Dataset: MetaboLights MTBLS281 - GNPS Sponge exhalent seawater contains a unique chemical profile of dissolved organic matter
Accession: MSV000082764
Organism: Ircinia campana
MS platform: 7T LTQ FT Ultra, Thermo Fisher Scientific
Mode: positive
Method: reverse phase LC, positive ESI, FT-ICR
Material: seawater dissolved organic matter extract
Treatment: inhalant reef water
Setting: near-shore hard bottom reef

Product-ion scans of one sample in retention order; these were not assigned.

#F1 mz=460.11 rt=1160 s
{"peak_list": [[253.2195,5],[276.9370,16],[284.1841,6],[296.2664,7],[302.3398,5],[397.2128,5],[405.3423,6],[413.2104,11],[414.1900,11],[415.1325,12],[416.2657,10],[417.1632,12],[423.1644,18],[424.0910,12],[432.1522,5],[441.1369,100],[442.1373,54],[443.0581,11]]}

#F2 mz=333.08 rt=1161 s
{"peak_list": [[189.2430,3],[205.1433,4],[206.0518,6],[245.0530,4],[259.1731,4],[269.2376,5],[270.9487,8],[273.2666,5],[279.2405,3],[287.0618,24],[288.0940,6],[289.1468,9],[291.1239,4],[297.0953,14],[300.8915,3],[305.0128,10],[314.1172,12],[315.1876,100]]}

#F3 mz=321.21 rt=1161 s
{"peak_list": [[135.0697,3],[167.1106,3],[207.2271,3],[233.2462,3],[237.2776,2],[257.1542,4],[259.2037,3],[261.1306,4],[263.0204,4],[265.0699,3],[267.1504,2],[275.2131,21],[276.9888,2],[285.1885,20],[289.0993,4],[293.2168,22],[303.1607,100],[304.1518,5]]}

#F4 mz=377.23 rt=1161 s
{"peak_list": [[249.1726,4],[266.9144,4],[299.1566,3],[313.0939,9],[315.0740,4],[316.3567,3],[317.1493,9],[319.0632,4],[330.1040,3],[331.0848,14],[333.2302,6],[341.1924,8],[345.2150,5],[347.1905,5],[349.0953,4],[358.3665,17],[359.1326,100],[360.1327,11]]}

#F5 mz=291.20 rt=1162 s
{"peak_list": [[189.1318,3],[203.1473,2],[206.9655,3],[213.1071,3],[215.1992,3],[217.2542,4],[231.0412,7],[233.1554,13],[245.0455,17],[246.1806,3],[247.1003,6],[249.1499,4],[255.1023,9],[259.1281,3],[263.0927,4],[270.2378,3],[273.0902,100],[274.0535,3]]}

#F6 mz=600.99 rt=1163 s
{"peak_list": [[390.9553,9],[401.0186,9],[454.2339,13],[455.1260,90],[473.1365,21],[474.2463,14],[501.0324,9],[537.2853,13],[539.3464,11],[541.3167,14],[554.1984,13],[555.3797,11],[556.2375,10],[557.2225,19],[565.1042,32],[582.1109,63],[582.6949,64],[583.2992,100]]}

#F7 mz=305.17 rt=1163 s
{"peak_list": [[161.1096,3],[187.0154,5],[193.2150,2],[212.2002,2],[217.0768,4],[227.1165,3],[231.1422,4],[243.0905,4],[244.8806,3],[249.0761,6],[259.1639,21],[260.1325,4],[261.2294,6],[261.9856,2],[269.1794,12],[273.0873,4],[277.1476,9],[287.1368,100]]}

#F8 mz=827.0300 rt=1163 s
{"peak_list": [[314.2329,31],[334.8493,18],[392.9131,15],[444.8019,20],[537.2561,13],[559.0364,13],[682.1831,18],[683.7461,26],[685.2005,13],[698.5782,12],[699.2259,19],[735.2555,14],[748.7393,15],[765.2979,16],[767.1489,21],[791.2275,32],[807.9644,25],[809.3173,100]]}

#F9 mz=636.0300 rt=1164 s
{"peak_list": [[329.2372,14],[455.0972,40],[515.1988,13],[553.1570,32],[563.1667,9],[572.8046,11],[575.1904,10],[582.6384,94],[589.0941,15],[590.0128,8],[591.2615,19],[592.5428,12],[599.4173,16],[600.7697,36],[607.6060,13],[617.1749,100],[618.0894,65],[618.9647,24]]}

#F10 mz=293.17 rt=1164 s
{"peak_list": [[189.1187,4],[190.9135,4],[198.9971,4],[204.9995,4],[207.1528,5],[217.1523,14],[219.1228,16],[220.1698,18],[229.1960,5],[233.1353,8],[235.1456,3],[237.1332,5],[247.0812,20],[249.1806,9],[257.1057,15],[265.1260,8],[275.1290,100],[276.1054,7]]}

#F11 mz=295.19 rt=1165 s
{"peak_list": [[201.0324,3],[203.0565,2],[209.1863,4],[219.2290,2],[234.0724,2],[234.9259,6],[239.0656,6],[249.2024,15],[251.0862,8],[253.2209,4],[259.2333,11],[262.9891,2],[267.1280,12],[276.2748,4],[277.0410,100],[278.2338,7]]}

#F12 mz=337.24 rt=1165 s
{"peak_list": [[227.0471,3],[233.0993,3],[237.1585,2],[238.0990,2],[257.3256,4],[261.1121,2],[273.3018,4],[275.2680,5],[277.0195,3],[279.2373,3],[281.0783,4],[291.2581,15],[292.1981,6],[293.0590,2],[301.1450,18],[305.3123,4],[319.1042,100],[320.0672,4]]}
